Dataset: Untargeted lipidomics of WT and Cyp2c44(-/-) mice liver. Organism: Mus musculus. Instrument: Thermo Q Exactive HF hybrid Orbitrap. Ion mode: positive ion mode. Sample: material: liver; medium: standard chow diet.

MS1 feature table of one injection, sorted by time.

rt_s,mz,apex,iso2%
417,362.2173,2.3e6,-
417,288.1807,1.3e6,-
418,529.3437,3.4e6,-
418,626.4640,1.1e6,-
419,217.0181,1.5e6,-
420,860.5426,9.6e6,-
420,591.4617,4.7e6,-
420,868.5337,4.2e6,-
420,500.4310,3.8e6,-
420,407.3154,3.7e6,-
420,440.3192,2.7e6,-
420,487.4115,2.6e6,-
420,613.4452,1.8e6,-
420,526.4465,1.2e6,-
420,636.4232,1.1e6,-
420,505.4233,1.0e6,-
420,740.4895,1.0e6,-
421,666.4714,7.0e6,-
421,924.5958,5.9e6,20
421,415.3415,5.1e6,-
421,837.5480,4.8e6,-
421,433.3521,4.5e6,-
421,850.5285,4.2e6,-
421,828.5044,3.7e6,-
421,341.3051,2.8e6,-
421,484.3625,2.6e6,-
421,844.5482,2.6e6,-
421,650.4410,2.0e6,-
421,930.5706,1.9e6,-
421,479.3336,1.9e6,-
421,479.4449,1.7e6,-
421,771.5383,1.4e6,-
421,474.3438,1.4e6,-
421,519.4390,1.4e6,-
421,465.3186,1.3e6,-
421,894.5477,1.3e6,-
421,643.4194,1.3e6,-
421,764.5086,1.2e6,-
421,413.2658,1.2e6,-
421,900.5237,1.2e6,-
421,491.4440,1.0e6,-
421,473.3236,9.9e5,-
422,864.5761,9.1e6,-
422,872.5649,8.3e6,-
422,440.3368,5.1e6,-
422,468.3675,4.6e6,-
422,452.3496,4.0e6,-
422,686.4413,3.5e6,-
422,517.4217,3.2e6,-
422,728.4849,2.9e6,-
422,423.3084,2.6e6,-
422,890.5864,2.6e6,-
422,886.5549,2.3e6,-
422,497.4564,2.2e6,-
422,516.4616,1.8e6,-
422,834.5265,1.7e6,-
422,376.3204,1.6e6,-
422,435.3461,1.5e6,-
422,854.5200,1.5e6,-
422,514.4835,1.4e6,-
422,500.3959,1.4e6,-
422,546.3524,1.3e6,-
422,507.3654,1.2e6,-
422,659.4160,1.1e6,-
422,445.2918,1.1e6,-
422,339.2884,1.0e6,-
422,486.4871,9.9e5,-
422,568.4346,9.7e5,-
422,600.3998,7.7e6,-
422,512.4666,7.5e6,-
422,495.4403,5.6e6,-
422,502.4101,3.9e6,-
422,856.5328,2.1e6,-
422,493.4246,2.0e6,-
422,537.4870,1.2e6,-
423,452.3730,7.4e6,-
423,418.3527,3.5e6,-
423,512.3944,3.3e6,-
423,1103.7981,3.2e6,-
423,409.2925,2.5e6,-
424,828.5408,7.2e6,-
424,780.5195,5.8e6,-
424,906.5728,5.2e6,-
424,754.5037,4.9e6,-
424,464.3499,4.3e6,-
424,864.5259,3.6e6,-
424,404.3364,3.3e6,-
424,524.4062,2.7e6,-
424,476.4096,2.2e6,-
424,284.2947,2.1e6,-
424,500.4670,2.0e6,-
424,383.3152,1.7e6,-
424,423.3237,1.7e6,-
424,582.5095,1.5e6,-
424,383.3308,1.4e6,-
424,582.4739,1.4e6,-
424,680.4794,1.1e6,-
424,544.4943,1.1e6,-
424,543.4790,1.0e6,-
424,652.4441,9.6e5,-
